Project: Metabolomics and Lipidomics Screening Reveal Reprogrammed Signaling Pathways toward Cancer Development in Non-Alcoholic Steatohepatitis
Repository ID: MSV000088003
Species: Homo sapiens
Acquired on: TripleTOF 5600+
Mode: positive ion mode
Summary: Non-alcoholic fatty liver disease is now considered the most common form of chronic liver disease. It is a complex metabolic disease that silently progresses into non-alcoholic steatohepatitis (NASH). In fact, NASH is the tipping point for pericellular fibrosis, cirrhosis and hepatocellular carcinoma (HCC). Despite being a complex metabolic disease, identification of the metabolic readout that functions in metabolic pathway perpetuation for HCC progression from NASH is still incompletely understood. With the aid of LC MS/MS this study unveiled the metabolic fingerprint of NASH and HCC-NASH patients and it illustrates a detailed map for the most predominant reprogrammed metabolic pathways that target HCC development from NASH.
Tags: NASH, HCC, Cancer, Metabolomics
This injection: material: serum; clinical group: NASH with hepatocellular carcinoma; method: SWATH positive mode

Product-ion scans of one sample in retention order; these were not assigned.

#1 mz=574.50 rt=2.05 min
135.0009:92,150.9745:31,162.0487:20,191.0379:14,203.0504:14,247.0154:18,254.8206:9,256.8183:16,304.9731:55,306.9704:11,308.8744:9,314.9993:17,358.0391:8,359.0262:100,360.0367:10,362.9319:16,364.9258:16,372.7319:8,386.0811:8,416.9900:11,474.9424:12,480.8457:11

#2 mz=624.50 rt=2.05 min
135.0028:71,150.9763:32,162.0496:14,203.0528:25,221.0816:14,247.0152:14,304.9759:47,306.9779:16,355.0676:43,356.0762:12,359.0292:100,362.9299:15,375.0047:16,386.0830:17,416.9902:17,532.8989:14,602.9285:15,608.8270:12,610.1748:72,611.1911:30,612.1785:26,613.1830:15

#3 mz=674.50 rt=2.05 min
135.0027:52,150.9766:19,191.0406:12,203.0508:30,219.0289:14,247.0146:14,256.8192:12,304.9756:58,306.9733:19,310.8761:17,359.0302:100,362.9364:17,363.9292:15,372.7379:12,374.9994:15,386.0747:14,416.9916:21,532.9088:13,538.8056:16,586.9562:14,604.9200:12,654.7195:16

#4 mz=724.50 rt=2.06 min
134.9999:42,150.9751:22,247.0114:14,304.9712:55,306.9697:14,320.9471:16,359.0252:100,360.0299:15,362.9315:24,364.9297:15,375.0044:16,416.9813:24,480.8489:15,496.8094:17,532.8946:15,534.8897:14,588.9599:21,704.8729:17,706.7673:13,706.8555:20,708.7826:19,712.6547:21

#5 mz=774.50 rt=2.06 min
135.0015:35,304.9741:41,359.0283:100,362.9322:26,488.6508:29,492.6537:29,546.6110:35,548.6069:58,550.6089:34,604.5682:27,606.5735:53,608.5625:48,610.5688:26,622.5447:29,664.5207:45,666.5243:36,680.4996:34,722.4813:40,738.4672:28,740.4571:28,758.9213:29,762.8535:36

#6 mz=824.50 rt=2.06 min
135.0023:42,203.0518:40,304.9784:36,359.0297:100,534.8991:23,546.6081:26,590.8762:26,608.5648:33,666.5212:24,694.4951:25,698.4893:28,706.8036:31,780.4340:31,782.4391:31,784.4530:41,802.5629:25,806.5984:23,814.3806:29,816.8835:26,818.8194:27,820.7839:43,822.7886:26

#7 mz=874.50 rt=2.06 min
135.0037:37,150.9770:32,304.9777:38,359.0324:100,684.5217:35,708.7838:36,778.4106:40,780.4474:60,782.4483:69,784.4544:50,794.4278:33,796.4182:38,798.4272:54,800.4094:57,852.4672:42,852.8665:48,857.6263:48,859.5233:42,861.5366:38,868.4271:32,870.5460:32,872.6759:37

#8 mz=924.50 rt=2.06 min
203.0540:64,359.0277:77,788.4271:52,790.6050:47,794.4312:52,796.4226:100,798.4321:92,800.4128:56,802.3949:56,815.6990:49,824.6816:57,850.4838:47,904.5065:60,906.5284:68,906.6729:47,908.2706:55,908.5131:58,909.8300:51,915.6128:60,917.6089:71,918.4516:47,920.4961:60

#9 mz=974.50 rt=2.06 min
666.5296:30,778.4510:31,780.4400:62,782.4341:100,784.4383:79,786.4398:36,794.4212:30,796.4280:67,798.4135:46,800.4240:38,802.4141:32,812.4144:25,816.4005:43,838.5146:28,952.6840:45,956.5922:40,958.3139:40,958.5739:25,960.2996:28,960.5621:26,962.6910:32,972.2805:29

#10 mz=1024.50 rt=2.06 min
203.0539:44,780.4452:98,782.4410:100,784.4429:84,786.4339:71,798.4216:99,800.4172:72,802.4246:69,814.3946:69,854.5090:50,892.5330:46,1000.6371:44,1002.5536:55,1008.3940:48,1008.6382:61,1010.6755:40,1011.6978:47,1012.2896:47,1014.3621:43,1016.2556:55,1017.5542:49,1018.2650:92

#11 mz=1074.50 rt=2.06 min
203.0515:64,680.5096:41,780.4416:100,782.4614:53,800.4296:84,818.3685:45,830.4112:45,834.5102:50,890.5322:57,906.5785:63,922.5220:42,962.6424:43,1030.4083:42,1054.3093:68,1061.6580:57,1062.4050:63,1064.4298:66,1064.7279:51,1066.2076:51,1066.4741:71,1067.4934:45,1072.2822:63

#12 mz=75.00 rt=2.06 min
53.0029:6,53.0401:3,55.0547:11,56.0518:5,57.0366:2,57.0585:6,58.0392:3,58.0646:4,58.8742:2,59.0590:65,60.0446:100,61.0386:25,65.0392:4,67.0534:2,69.0459:4,70.0660:5,72.0803:5

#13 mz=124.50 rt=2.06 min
55.0538:32,56.0487:15,57.0558:7,58.0641:67,59.0714:15,60.0442:19,60.0794:6,70.0640:39,71.0601:9,72.0804:54,73.0660:10,77.0379:7,80.9463:11,83.0581:6,84.0422:19,84.0803:24,91.0509:8,104.1069:15,114.0659:24,116.0696:8,118.0856:100,119.0886:10

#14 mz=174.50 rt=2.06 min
59.0592:15,60.0801:12,70.0642:42,80.9465:23,84.0439:10,84.0805:13,85.0273:13,100.0753:12,103.0380:15,110.0708:12,116.0691:10,118.0846:36,130.0869:13,135.0020:60,149.0221:12,157.0954:53,160.0978:11,162.0480:10,162.1114:100,163.0424:13,163.1143:12,171.0759:13

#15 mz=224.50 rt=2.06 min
70.0639:4,80.9465:8,82.9445:3,96.9195:4,127.1203:3,135.0011:100,136.0049:5,144.1008:6,149.0224:8,150.9753:4,157.0966:4,159.0625:3,162.0490:5,164.9179:6,187.0579:8,191.0399:6,203.0506:60,204.0534:6,205.1576:19,217.1149:4,219.1711:6,220.1819:5

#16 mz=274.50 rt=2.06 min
80.9476:24,82.9448:8,96.9206:6,104.1092:3,121.0274:4,135.0020:82,136.0039:3,138.9053:4,140.0672:5,149.0226:100,150.0244:12,150.9758:18,161.0956:4,162.0491:28,164.0308:3,164.9188:12,175.1124:3,203.0515:24,205.0857:12,221.0194:5,258.1096:5,267.0573:7

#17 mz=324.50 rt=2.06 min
80.9477:11,82.9443:3,96.9215:3,135.0027:100,136.0060:3,138.9072:3,150.9758:10,154.9678:2,160.0365:2,162.0500:15,164.0277:2,164.9214:7,191.0406:7,194.9631:2,203.0517:17,247.0158:4,252.9169:2,254.9272:3,301.1432:3,304.9769:3,315.0031:2

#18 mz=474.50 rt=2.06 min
135.0019:100,147.0634:11,150.9760:18,162.0497:14,198.8604:11,207.0319:11,247.0160:18,254.8215:12,256.8192:11,304.9750:25,306.9709:13,315.0056:10,341.0179:30,342.0225:13,359.0302:62,362.9343:15,364.9293:11,429.0889:25,445.1213:31,446.1265:11,447.1170:11,462.1436:10

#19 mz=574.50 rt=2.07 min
135.0025:70,150.9764:24,162.0495:16,191.0385:10,203.0522:16,247.0148:20,254.8235:10,256.8210:9,258.8156:9,304.9736:42,306.9694:14,315.0045:13,320.9485:9,332.0265:9,359.0299:100,360.0357:10,362.9352:14,364.9279:13,370.7479:9,416.9882:11,471.0446:11,536.8625:8

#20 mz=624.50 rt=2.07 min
135.0020:65,150.9757:24,191.0385:11,203.0541:19,221.0826:13,247.0170:18,254.8261:11,256.8204:15,304.9749:49,306.9739:16,315.0058:13,355.0699:33,359.0333:100,360.0354:12,362.9373:14,386.0741:16,416.9954:18,532.9069:22,610.1810:50,611.1828:25,612.1829:21,615.1547:14

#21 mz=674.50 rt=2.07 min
135.0013:56,150.9761:29,191.0372:17,203.0533:15,256.8211:17,304.9757:51,306.9732:22,308.8790:20,310.8732:14,320.9468:19,359.0302:100,360.0337:18,362.9344:14,364.9347:21,375.0050:16,386.0769:16,416.9925:15,429.0898:14,538.8096:15,562.8299:14,652.8115:15,660.8717:14

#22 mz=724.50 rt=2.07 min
135.0012:36,150.9731:16,203.0503:12,247.0145:12,304.9719:42,306.9704:14,320.9500:17,359.0293:100,362.9334:19,364.9292:16,386.0787:17,416.9877:16,532.9136:14,534.8989:13,586.9554:13,702.8721:17,704.8649:16,706.8770:12,707.7689:13,708.7728:13,710.7856:13,716.6695:12

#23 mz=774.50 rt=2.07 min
304.9730:44,359.0290:100,546.6046:56,548.6059:62,550.6094:47,564.5778:53,566.5750:38,604.5660:65,606.5650:63,608.5613:77,610.5567:61,620.5410:56,622.5408:52,624.5385:39,662.5281:39,664.5304:62,666.5212:67,668.5219:49,678.5047:39,680.4971:47,682.5006:53,720.4917:36

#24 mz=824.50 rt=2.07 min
150.9771:32,304.9724:48,359.0307:100,416.9931:30,532.9031:28,664.5274:45,666.5340:29,706.8959:27,720.6868:27,722.4819:29,732.6264:29,778.4494:34,780.4404:39,782.4415:47,786.4423:32,802.4193:27,814.6923:27,816.8927:36,818.3846:27,819.7993:31,820.8094:47,822.7559:38

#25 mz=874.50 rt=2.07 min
359.0283:100,534.9125:50,680.4952:50,702.8687:48,740.4622:46,752.4899:47,770.6696:44,778.4523:80,782.4433:86,796.4229:56,798.4177:57,800.3980:77,852.4657:46,855.5422:48,856.7690:72,859.5310:51,861.5035:42,862.7889:42,863.8090:58,864.4503:59,868.9528:52,872.8863:99

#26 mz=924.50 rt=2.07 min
359.0296:85,682.5054:48,780.4498:41,784.4350:42,786.4402:71,788.4719:48,796.4196:100,798.4179:98,798.5848:50,812.3958:47,814.3730:43,818.8142:52,826.6788:56,900.6378:40,900.8445:74,902.6207:64,904.3726:46,904.5502:97,906.5458:78,906.7972:47,910.5087:53,922.0320:57

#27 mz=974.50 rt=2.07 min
359.0338:46,664.5345:30,666.5226:48,778.4418:33,780.4512:82,782.4414:100,784.4502:68,794.4278:62,796.4152:69,798.4324:73,800.4195:62,838.5010:30,861.5909:31,954.7149:54,956.3400:42,958.3348:42,958.6364:39,962.3191:32,968.4792:41,970.6371:29,970.6934:36,972.2868:32

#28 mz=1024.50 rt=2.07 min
778.4299:45,780.4520:74,782.4380:100,784.4318:46,788.4342:42,796.4340:67,798.4133:60,800.4289:68,802.4033:36,804.4150:40,812.4009:51,814.3990:54,836.5117:29,888.9011:30,922.4784:29,1000.6620:37,1004.7714:32,1005.5894:29,1008.6585:32,1010.2849:30,1012.2793:29,1012.3494:38

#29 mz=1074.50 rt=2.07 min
219.0282:52,780.4462:43,782.4381:82,796.4227:87,798.4052:49,818.4251:44,836.5110:87,838.4954:57,920.4343:47,956.3345:43,961.4159:43,1038.3932:50,1054.2637:100,1056.3286:73,1062.8224:45,1062.8868:45,1063.4028:39,1063.6467:51,1068.6807:70,1069.4570:51,1070.8069:40,1070.9291:45

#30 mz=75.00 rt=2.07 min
51.0235:2,53.0003:5,55.0532:12,56.0486:3,57.0567:4,58.0641:4,59.0563:74,59.8614:4,60.0431:100,61.0407:26,62.0313:5,68.0512:2,69.0427:6,70.0634:4,72.0797:5

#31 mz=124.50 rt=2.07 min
55.0536:30,56.0488:16,57.0571:11,58.0643:84,59.0718:30,60.0433:18,60.0804:6,65.0376:6,69.0574:7,70.0638:42,72.0800:54,77.0376:6,80.9459:8,83.0579:7,84.0433:31,84.0799:28,91.0533:7,104.1057:10,114.0646:19,116.0684:8,118.0848:100,119.0867:7

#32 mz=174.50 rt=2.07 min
59.0590:12,60.0795:15,70.0641:54,80.9468:26,84.0796:10,85.0268:18,100.0745:16,103.0377:22,110.0691:13,111.0886:9,116.0671:13,118.0845:33,130.0500:8,130.0851:11,135.0001:63,143.1166:9,145.0481:9,157.0950:67,158.0990:15,160.0941:10,162.1108:100,171.0731:9

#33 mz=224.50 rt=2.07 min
70.0641:5,80.9466:7,82.9442:4,129.0686:5,135.0025:100,136.0051:4,144.1008:6,145.1014:3,149.0230:10,150.9778:4,159.0653:3,162.0515:5,164.9214:5,191.0428:5,203.0533:59,203.1399:4,204.0580:5,205.1590:25,217.1778:4,219.1743:6,220.1819:7,221.1866:4

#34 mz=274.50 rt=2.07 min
80.9478:28,82.9448:9,96.9231:5,104.1076:5,121.0302:6,130.0514:4,135.0037:95,136.0071:4,149.0240:100,150.0262:14,150.9773:22,154.9713:5,162.0507:34,164.9214:15,199.9886:4,203.0531:26,205.0857:7,221.0203:6,225.0302:4,258.1107:6,267.0597:16,270.2823:4

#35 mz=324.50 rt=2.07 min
80.9478:8,82.9458:2,96.9222:3,134.0200:2,135.0034:100,136.0070:5,150.9774:12,162.0506:14,164.9212:7,191.0393:6,192.9604:3,203.0530:22,247.0164:3,250.9209:3,252.9226:2,276.9340:2,301.1421:3,304.9759:5,315.0056:4

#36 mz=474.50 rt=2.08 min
80.9461:8,135.0018:100,150.9756:18,162.0490:17,164.9202:10,191.0407:12,207.0295:9,221.0849:9,247.0153:14,254.8237:10,256.8221:10,304.9738:23,306.9734:9,308.8783:8,315.0004:8,341.0164:25,342.0200:12,359.0278:49,362.9353:8,429.0898:11,445.1146:21,446.1219:9

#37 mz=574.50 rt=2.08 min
135.0018:73,150.9758:23,162.0496:17,191.0388:12,247.0142:21,256.8208:11,304.9743:45,306.9709:13,308.8765:9,315.0080:12,320.9470:9,322.9434:9,359.0278:100,360.0329:15,361.0194:9,362.9284:9,364.9295:12,375.0082:12,416.9875:12,474.9444:13,478.8518:9,482.8406:11

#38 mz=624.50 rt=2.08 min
135.0023:65,150.9745:32,247.0155:19,304.9764:43,306.9693:15,308.8756:16,320.9456:15,355.0703:30,359.0302:100,362.9297:15,386.0784:21,416.9886:17,490.6503:15,532.8960:17,534.8971:14,602.9269:25,606.8250:16,610.1768:92,611.1894:39,612.1755:34,612.7416:14,613.1766:15

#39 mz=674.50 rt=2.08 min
135.0011:46,150.9760:23,203.0521:20,256.8217:13,304.9736:40,306.9690:23,320.9459:15,359.0275:100,362.9334:16,364.9235:17,375.0008:13,416.9866:16,432.6909:20,480.8462:14,484.7544:18,534.9015:12,538.8037:13,586.9652:13,650.8085:17,652.8151:15,660.6496:12,666.7870:17

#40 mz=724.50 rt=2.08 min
135.0019:37,150.9749:20,203.0536:16,219.0285:18,304.9775:51,359.0317:100,360.0364:16,375.0059:17,534.9100:18,586.9662:17,588.9609:23,596.7552:26,700.9769:19,702.8950:24,704.8702:31,706.7688:18,706.8620:18,708.7735:20,710.7784:17,718.8274:23,719.6050:17,720.8397:18

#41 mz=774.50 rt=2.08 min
203.0535:35,304.9747:40,359.0269:100,548.6116:49,550.6081:46,564.5823:41,604.5645:44,606.5670:61,608.5664:59,622.5408:48,624.5378:43,662.5234:38,664.5278:63,666.5299:60,668.5141:42,680.5054:51,682.4928:55,724.4865:33,726.4804:38,762.8323:35,766.7491:39,772.6540:33

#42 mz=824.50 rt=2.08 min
135.0025:35,203.0518:43,219.0243:29,304.9769:44,359.0312:100,490.6569:29,654.7112:31,664.5215:34,666.5162:36,704.8759:29,713.6641:33,780.4451:30,782.4398:44,784.4379:31,812.4030:46,814.3923:36,816.3767:32,816.8786:50,818.3677:32,820.8071:35,822.6689:29,822.7937:34

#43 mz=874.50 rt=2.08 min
203.0531:34,304.9717:24,359.0264:100,364.9387:25,656.7205:25,682.5139:36,720.5446:26,742.4395:24,772.6471:25,780.4473:44,782.4487:57,784.4359:35,790.6926:31,796.4094:40,798.4146:29,852.4785:32,857.6179:36,863.5754:29,868.9535:33,870.8355:25,870.9548:30,872.9369:30

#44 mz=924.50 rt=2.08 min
359.0287:55,784.4383:42,786.4409:45,788.6151:41,794.4180:63,796.4116:100,798.4229:88,800.4089:85,802.4109:59,804.4041:49,810.4584:43,812.3843:40,814.3705:70,816.3944:42,832.5246:58,902.6306:40,906.5616:58,906.6666:37,907.5024:41,910.7059:63,917.6055:38,920.5090:44

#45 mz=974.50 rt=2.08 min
359.0206:41,682.4935:39,778.4552:42,780.4578:50,782.4466:96,784.4545:62,790.6827:39,794.4255:34,796.4279:62,798.4294:69,800.4164:100,802.4223:53,804.4070:44,814.3831:40,816.3904:39,954.6755:63,956.2951:62,958.3180:39,960.3420:38,961.5942:36,964.7993:36,970.3133:38

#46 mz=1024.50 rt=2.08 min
359.0346:35,778.4427:40,780.4460:70,782.4460:100,784.4248:58,786.4608:46,788.4376:27,796.4296:78,798.4075:66,800.4108:44,865.5455:34,892.5752:26,1001.6536:30,1002.4404:46,1008.3477:64,1009.6072:27,1010.2983:27,1014.5671:31,1016.2952:51,1016.6486:31,1018.2756:49,1018.5467:28

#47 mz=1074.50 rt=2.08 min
798.4248:49,802.4180:49,956.2976:67,958.3193:41,972.2839:68,1050.7195:76,1052.5574:40,1056.3177:41,1056.6514:61,1058.2142:41,1062.2756:66,1062.6473:49,1063.0111:46,1063.7051:66,1063.9849:46,1064.4340:100,1064.6877:41,1066.3784:49,1067.3673:56,1070.2933:54,1071.3752:41,1072.5256:61

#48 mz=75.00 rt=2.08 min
53.0015:5,53.0385:2,55.0524:11,56.0471:6,57.0561:5,58.0638:4,59.0564:39,60.0432:100,61.0393:25,69.0435:4,70.0632:3,72.0789:4

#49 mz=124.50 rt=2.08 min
55.0532:36,56.0491:21,57.0559:12,58.0641:100,59.0716:37,60.0436:17,61.0349:8,65.0381:7,70.0639:49,71.0628:8,72.0795:49,80.9470:9,83.0595:8,84.0428:25,84.0801:41,85.0836:8,86.0645:8,104.1049:11,114.0661:18,116.0692:9,118.0848:95,119.0876:8

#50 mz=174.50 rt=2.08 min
59.0594:15,60.0799:12,70.0644:57,80.9464:25,84.0789:12,85.0281:18,100.0748:11,103.0375:17,110.0695:11,111.0900:15,116.0691:10,118.0846:31,130.0501:11,130.0864:12,135.0022:56,143.1180:9,149.0235:10,157.0970:69,158.0995:15,160.0965:15,162.1123:100,163.1154:10

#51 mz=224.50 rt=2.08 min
57.0684:4,70.0639:4,80.9466:5,129.0683:3,135.0017:100,136.0048:4,144.1003:7,145.1007:3,149.0226:7,155.0452:4,157.0968:4,159.0640:4,164.9194:4,191.0420:6,203.0523:51,203.1419:6,204.0555:5,204.1250:3,205.1581:18,209.0543:4,219.1752:4,220.1804:7

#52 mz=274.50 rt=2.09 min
80.9471:27,82.9439:10,96.9199:6,104.1049:4,121.0290:5,124.9999:5,135.0025:82,140.0670:4,149.0234:100,150.0263:11,150.9767:18,161.0964:4,162.0498:27,164.9208:16,166.0683:4,200.0422:6,203.0525:20,205.0860:5,221.0185:6,258.1088:6,267.0602:12,269.0712:4

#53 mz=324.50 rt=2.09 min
80.9461:12,82.9436:3,96.9213:4,135.0014:100,136.0056:4,138.9061:3,150.0155:2,150.9748:11,160.0320:2,162.0493:13,164.9190:7,191.0401:7,198.8660:2,203.0520:19,247.0137:4,274.0709:2,289.0377:3,301.1388:2

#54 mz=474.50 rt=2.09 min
135.0035:100,147.0642:11,150.9781:13,162.0501:14,191.0396:10,207.0282:9,221.0838:9,247.0184:14,254.8259:9,256.8217:10,304.9763:31,306.9732:14,341.0186:26,342.0242:13,359.0316:75,360.0355:10,362.9335:11,369.1221:10,429.0918:19,445.1203:30,446.1235:17,447.1154:9

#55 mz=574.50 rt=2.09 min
135.0018:97,150.9748:30,162.0484:15,191.0391:13,203.0550:11,247.0143:24,276.9321:13,304.9748:52,306.9694:21,308.8738:11,310.8724:12,315.0031:13,320.9509:10,359.0290:100,360.0315:9,362.9308:23,364.9286:16,416.9898:12,471.0432:10,480.8433:9,482.8411:11,556.7677:11

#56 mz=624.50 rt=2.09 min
135.0024:45,150.9749:20,203.0519:16,247.0158:12,254.8225:11,256.8192:13,304.9748:39,306.9740:13,320.9481:11,355.0688:35,359.0303:100,360.0353:17,362.9315:11,375.0007:14,386.0809:14,416.9846:13,432.6918:16,532.9072:18,610.1816:42,611.1855:23,612.1782:20,613.1912:15

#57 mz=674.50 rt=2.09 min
135.0028:60,150.9768:24,191.0409:20,203.0521:15,304.9745:53,306.9738:32,308.8800:15,320.9475:19,359.0314:100,360.0350:14,362.9316:17,375.0059:19,416.9878:14,534.9085:18,538.8077:16,548.8810:16,552.8641:15,586.9635:23,650.8193:19,652.7412:15,654.7185:20,662.8884:19

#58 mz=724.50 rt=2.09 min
135.0043:41,150.9793:19,203.0533:25,304.9795:52,306.9741:16,320.9519:16,359.0323:100,362.9352:24,364.9333:16,416.9945:18,480.8454:18,484.7515:16,532.9064:21,586.9632:21,588.9665:18,700.9819:18,702.8856:19,704.8679:16,706.8413:20,708.7865:19,710.7588:21,718.8365:20

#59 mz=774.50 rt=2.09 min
135.0019:29,304.9734:33,359.0289:100,488.6582:39,490.6507:30,546.6165:48,548.6111:49,550.6101:38,606.5762:46,608.5693:41,622.5475:34,662.5346:30,664.5364:41,666.5225:42,668.5231:29,680.5006:36,682.5066:30,724.4846:47,758.2146:30,758.9318:31,759.9305:33,760.8484:36

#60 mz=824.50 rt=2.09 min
135.0024:28,203.0532:32,304.9716:29,320.9500:24,359.0276:100,544.7170:33,549.4794:22,596.7707:24,664.5258:25,668.5173:23,696.4881:28,700.4573:22,708.7591:38,756.4338:27,782.4266:25,784.4465:42,805.8107:24,807.7090:25,813.6952:22,814.3797:29,816.3987:26,816.9148:23

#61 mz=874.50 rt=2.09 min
304.9748:29,359.0287:100,364.9243:28,577.5089:38,641.0081:32,738.4634:28,760.8576:31,762.8578:32,764.8172:30,772.6374:28,778.4445:34,780.4483:38,782.4315:36,784.4365:44,796.4293:43,798.4141:40,800.4197:57,853.7212:45,854.6401:28,856.4768:37,868.9316:33,872.8882:31

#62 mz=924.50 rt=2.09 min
304.9814:42,359.0314:89,523.7679:42,538.8080:44,598.7667:38,678.4969:36,762.8189:36,796.4211:66,800.4244:72,802.4212:73,812.3959:62,838.5048:38,882.7057:43,886.6625:39,898.5692:39,902.5590:70,906.4929:66,908.2554:75,918.5349:55,918.6365:100,919.6803:66,924.5111:66

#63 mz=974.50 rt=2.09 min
359.0370:51,676.8401:43,766.7637:38,780.4573:67,782.4328:97,784.4495:67,796.4241:68,798.4197:88,802.4153:51,804.4045:36,855.5837:49,953.6020:72,956.3154:56,956.5905:74,958.5850:35,960.5900:72,960.8210:41,962.5951:100,967.6877:50,968.3029:37,968.6131:35,971.6544:70
